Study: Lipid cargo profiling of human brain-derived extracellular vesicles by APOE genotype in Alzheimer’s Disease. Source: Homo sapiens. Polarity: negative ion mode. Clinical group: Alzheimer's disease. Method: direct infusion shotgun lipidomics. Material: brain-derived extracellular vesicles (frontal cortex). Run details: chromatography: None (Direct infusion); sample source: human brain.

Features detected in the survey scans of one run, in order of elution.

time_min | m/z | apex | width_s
2.34 | 727.530 | 5.0e4 | 3
2.34 | 815.530 | 4.9e4 | 9
2.34 | 596.322 | 4.9e4 | 13
2.34 | 776.438 | 4.6e4 | 5
2.35 | 765.528 | 4.5e4 | 4
2.35 | 691.530 | 4.2e4 | 5
2.35 | 718.396 | 4.8e4 | 14
2.35 | 793.505 | 4.2e4 | 7
2.36 | 826.942 | 4.6e4 | 5
2.36 | 659.949 | 3.4e4 | 3
2.37 | 752.561 | 5.1e4 | 4
2.37 | 816.505 | 5.0e4 | 5
2.37 | 764.561 | 4.5e4 | 11
2.37 | 763.527 | 4.5e4 | 11
2.37 | 581.276 | 4.2e4 | 14
2.37 | 868.953 | 3.9e4 | 6
2.37 | 642.948 | 3.6e4 | 5
2.38 | 805.524 | 4.7e4 | 6
2.38 | 578.347 | 4.7e4 | 4
2.38 | 854.557 | 3.7e4 | 4
2.39 | 668.578 | 4.3e4 | 4
2.40 | 618.343 | 4.3e4 | 5
2.42 | 559.288 | 4.4e4 | 3
2.42 | 797.518 | 3.9e4 | 3
2.43 | 793.560 | 4.5e4 | 5
2.43 | 852.540 | 4.1e4 | 3
2.43 | 894.550 | 3.9e4 | 10
2.44 | 906.662 | 4.9e4 | 5
2.44 | 842.520 | 4.8e4 | 8
2.44 | 754.577 | 4.0e4 | 16
2.45 | 704.380 | 4.7e4 | 4
2.45 | 584.300 | 4.5e4 | 3
2.45 | 603.478 | 4.4e4 | 6
2.45 | 939.839 | 3.8e4 | 5
2.46 | 631.546 | 4.5e4 | 5
2.48 | 752.563 | 5.1e4 | 4
2.48 | 624.353 | 5.0e4 | 6
2.48 | 949.568 | 4.5e4 | 5
2.48 | 648.390 | 4.3e4 | 5
2.48 | 899.532 | 4.2e4 | 6
2.49 | 830.594 | 4.8e4 | 11
2.49 | 681.526 | 4.6e4 | 5
2.49 | 604.518 | 4.4e4 | 13
2.49 | 565.440 | 4.0e4 | 5
2.49 | 694.360 | 5.1e4 | 6
2.49 | 606.379 | 4.4e4 | 7
2.51 | 912.569 | 4.9e4 | 19
2.51 | 654.561 | 4.2e4 | 8
2.51 | 744.485 | 4.1e4 | 7
2.52 | 868.953 | 5.0e4 | 9
2.52 | 657.580 | 3.9e4 | 3
2.53 | 799.535 | 4.8e4 | 8
2.54 | 858.625 | 4.2e4 | 7
2.54 | 935.551 | 3.9e4 | 6
2.54 | 647.468 | 3.6e4 | 5
2.55 | 700.486 | 4.8e4 | 5
2.55 | 827.523 | 4.4e4 | 9
2.55 | 930.502 | 4.3e4 | 5
2.56 | 781.523 | 4.6e4 | 9
2.56 | 564.295 | 4.5e4 | 4
2.56 | 814.598 | 3.9e4 | 5
2.56 | 807.367 | 3.9e4 | 5
2.56 | 785.519 | 3.6e4 | 5
2.56 | 793.505 | 4.7e4 | 7
2.56 | 638.332 | 4.1e4 | 3
2.56 | 842.552 | 3.7e4 | 5
2.57 | 648.354 | 5.1e4 | 4
2.57 | 896.494 | 4.9e4 | 13
2.57 | 904.950 | 4.4e4 | 6
2.57 | 636.390 | 4.3e4 | 4
2.58 | 594.381 | 4.4e4 | 3
2.58 | 912.490 | 4.3e4 | 4
2.58 | 843.522 | 3.3e4 | 4
2.59 | 745.524 | 4.8e4 | 14
2.61 | 602.177 | 4.1e4 | 4
2.61 | 739.536 | 3.8e4 | 6
2.62 | 581.277 | 4.9e4 | 4
2.62 | 744.483 | 4.6e4 | 4
2.62 | 652.385 | 4.5e4 | 10
2.62 | 604.518 | 4.3e4 | 7
2.62 | 668.578 | 4.3e4 | 6
2.63 | 859.524 | 5.1e4 | 10
2.63 | 692.380 | 4.9e4 | 10
2.63 | 584.953 | 4.3e4 | 5
2.63 | 842.629 | 3.7e4 | 9
2.64 | 729.385 | 4.5e4 | 9
2.64 | 842.552 | 3.8e4 | 3
2.65 | 591.404 | 4.2e4 | 9
2.65 | 560.300 | 3.4e4 | 5
2.68 | 848.656 | 5.0e4 | 6
2.68 | 622.338 | 5.0e4 | 16
2.68 | 694.360 | 5.0e4 | 10
2.69 | 781.523 | 4.0e4 | 6
2.70 | 638.333 | 4.4e4 | 3
2.70 | 886.512 | 4.3e4 | 7
2.70 | 594.380 | 4.3e4 | 10
2.70 | 883.519 | 4.2e4 | 4
2.70 | 700.486 | 5.1e4 | 6
2.70 | 889.583 | 4.8e4 | 5
2.70 | 620.358 | 4.5e4 | 9
2.73 | 559.288 | 4.8e4 | 18
2.73 | 760.950 | 4.2e4 | 6
2.74 | 876.939 | 5.1e4 | 6
2.74 | 723.266 | 4.1e4 | 7
2.74 | 776.945 | 3.7e4 | 6
2.74 | 652.481 | 3.7e4 | 3
2.75 | 744.483 | 5.0e4 | 5
2.75 | 869.539 | 3.6e4 | 5
2.76 | 845.569 | 4.9e4 | 7
2.76 | 608.358 | 4.6e4 | 17
2.76 | 581.277 | 4.6e4 | 4
2.76 | 739.535 | 4.0e4 | 3
2.76 | 662.369 | 4.8e4 | 9
2.76 | 880.612 | 4.4e4 | 13
2.78 | 988.847 | 4.7e4 | 10
2.78 | 836.398 | 4.3e4 | 7
2.78 | 636.389 | 4.0e4 | 4
2.78 | 716.416 | 3.6e4 | 4
2.79 | 843.521 | 4.8e4 | 8
2.79 | 742.335 | 4.5e4 | 2
2.80 | 638.369 | 4.8e4 | 5
2.81 | 828.506 | 4.7e4 | 15
2.82 | 624.353 | 4.5e4 | 5
2.82 | 681.580 | 4.5e4 | 9
2.83 | 729.546 | 4.9e4 | 7
2.83 | 874.584 | 4.7e4 | 13
2.83 | 632.358 | 4.4e4 | 3
2.83 | 678.437 | 4.7e4 | 19
2.84 | 898.547 | 3.9e4 | 6
2.85 | 896.495 | 4.9e4 | 10
2.85 | 899.532 | 4.7e4 | 7
2.87 | 594.380 | 4.5e4 | 5
2.88 | 845.612 | 5.0e4 | 6
2.88 | 657.580 | 4.9e4 | 10
2.88 | 847.665 | 4.9e4 | 7
2.88 | 660.556 | 4.5e4 | 5
2.88 | 836.947 | 4.3e4 | 5
2.88 | 830.594 | 3.7e4 | 3
2.89 | 575.483 | 5.1e4 | 7
2.89 | 739.535 | 4.9e4 | 11
2.89 | 850.649 | 4.4e4 | 5
2.89 | 763.571 | 4.3e4 | 4
2.89 | 973.437 | 4.2e4 | 5
2.89 | 664.385 | 3.5e4 | 4
2.90 | 821.633 | 3.9e4 | 4
2.91 | 736.488 | 4.9e4 | 4
2.92 | 861.664 | 5.0e4 | 18
2.95 | 872.568 | 5.1e4 | 10
2.95 | 860.596 | 5.1e4 | 11
2.95 | 677.493 | 4.7e4 | 12
2.95 | 779.545 | 4.2e4 | 4
2.96 | 643.556 | 5.0e4 | 3
2.96 | 669.364 | 4.3e4 | 8
2.97 | 842.521 | 3.9e4 | 3
2.97 | 874.511 | 4.4e4 | 6
2.97 | 880.611 | 4.4e4 | 9
2.99 | 931.641 | 4.4e4 | 5
2.99 | 851.640 | 4.1e4 | 3
3.00 | 648.354 | 4.7e4 | 6
3.01 | 896.495 | 4.9e4 | 4
3.01 | 874.841 | 4.4e4 | 7
3.04 | 662.369 | 5.0e4 | 17
3.04 | 736.488 | 4.9e4 | 8
3.04 | 691.530 | 4.8e4 | 3
3.04 | 810.495 | 4.4e4 | 3
3.04 | 842.554 | 4.2e4 | 4
3.05 | 809.940 | 4.4e4 | 5
3.06 | 904.951 | 5.1e4 | 12
3.06 | 681.525 | 4.9e4 | 3
3.06 | 934.945 | 4.3e4 | 3
3.06 | 821.859 | 3.7e4 | 4
3.07 | 762.508 | 4.4e4 | 3
3.08 | 957.791 | 4.9e4 | 4
3.08 | 764.560 | 4.8e4 | 6
3.08 | 799.534 | 4.6e4 | 7
3.09 | 899.531 | 3.5e4 | 5
3.10 | 729.385 | 4.7e4 | 6
3.11 | 726.948 | 5.0e4 | 6
3.11 | 622.338 | 4.9e4 | 5
3.11 | 652.481 | 4.2e4 | 4
3.13 | 832.516 | 5.0e4 | 7
3.14 | 575.483 | 5.1e4 | 3
3.14 | 860.596 | 5.0e4 | 12
3.14 | 814.598 | 4.6e4 | 5
3.15 | 578.348 | 4.2e4 | 8
3.16 | 565.335 | 5.0e4 | 7
3.16 | 783.539 | 4.9e4 | 8
3.16 | 973.438 | 4.8e4 | 8
3.16 | 608.358 | 4.8e4 | 7
3.17 | 988.847 | 5.1e4 | 7
3.17 | 678.436 | 4.7e4 | 8
3.17 | 691.530 | 4.5e4 | 4
3.17 | 722.514 | 5.1e4 | 5
3.21 | 815.529 | 5.1e4 | 14
3.21 | 736.991 | 5.0e4 | 5
3.22 | 780.570 | 5.1e4 | 6
3.23 | 793.505 | 4.9e4 | 5
3.24 | 657.580 | 5.0e4 | 5
3.24 | 850.638 | 5.0e4 | 10
3.24 | 832.516 | 4.9e4 | 3
3.24 | 731.225 | 4.3e4 | 4
3.24 | 807.366 | 4.2e4 | 4
3.25 | 620.421 | 4.9e4 | 4
3.25 | 889.582 | 4.7e4 | 3
3.25 | 903.609 | 4.5e4 | 6
3.25 | 565.335 | 4.5e4 | 4
3.26 | 701.495 | 4.8e4 | 4
3.26 | 660.556 | 4.2e4 | 4
3.27 | 825.934 | 4.9e4 | 4
3.28 | 723.266 | 3.4e4 | 3
3.30 | 886.511 | 4.4e4 | 6
3.31 | 896.495 | 4.7e4 | 4
3.32 | 620.358 | 3.9e4 | 3
3.33 | 699.291 | 4.9e4 | 4
3.34 | 741.491 | 5.0e4 | 5
3.34 | 894.548 | 4.4e4 | 6
3.34 | 744.955 | 4.4e4 | 3
3.34 | 947.469 | 4.3e4 | 3
3.39 | 660.555 | 4.3e4 | 5
3.40 | 850.649 | 4.4e4 | 4
3.40 | 976.933 | 4.3e4 | 4
3.41 | 815.530 | 4.9e4 | 4
3.41 | 912.490 | 4.4e4 | 8
3.41 | 821.633 | 3.9e4 | 8
3.43 | 788.509 | 4.7e4 | 10
3.44 | 908.928 | 5.1e4 | 2
3.45 | 754.577 | 4.9e4 | 4
3.51 | 853.849 | 5.0e4 | 7
3.52 | 701.998 | 4.5e4 | 4
3.53 | 804.957 | 4.7e4 | 3
3.56 | 620.421 | 4.1e4 | 5
3.58 | 588.332 | 5.0e4 | 6
3.58 | 783.539 | 4.8e4 | 5
3.58 | 742.335 | 4.8e4 | 3
3.58 | 793.505 | 4.2e4 | 3
3.59 | 931.640 | 4.8e4 | 8
3.60 | 827.306 | 4.9e4 | 4
3.61 | 665.353 | 4.9e4 | 8
3.62 | 564.296 | 4.7e4 | 5
3.63 | 670.302 | 4.9e4 | 4
3.64 | 622.338 | 4.7e4 | 4
3.65 | 858.930 | 5.0e4 | 2
3.65 | 591.404 | 4.7e4 | 13
3.66 | 602.177 | 4.9e4 | 8
3.66 | 637.357 | 4.7e4 | 19
3.66 | 676.384 | 4.4e4 | 5
3.66 | 764.560 | 4.3e4 | 4
3.67 | 821.859 | 5.0e4 | 7
3.67 | 828.541 | 4.9e4 | 4
3.67 | 807.366 | 4.5e4 | 7
3.68 | 827.523 | 5.0e4 | 7
3.68 | 606.379 | 4.6e4 | 4
3.68 | 975.837 | 4.6e4 | 3
3.73 | 624.955 | 4.8e4 | 4
3.75 | 781.523 | 4.5e4 | 9
3.76 | 807.505 | 4.6e4 | 7
3.79 | 821.633 | 4.9e4 | 4
3.79 | 845.613 | 4.8e4 | 3
3.79 | 682.509 | 4.7e4 | 4
3.79 | 636.390 | 4.6e4 | 4
3.80 | 646.374 | 5.1e4 | 4
3.84 | 776.964 | 4.5e4 | 3
3.86 | 701.998 | 5.0e4 | 3
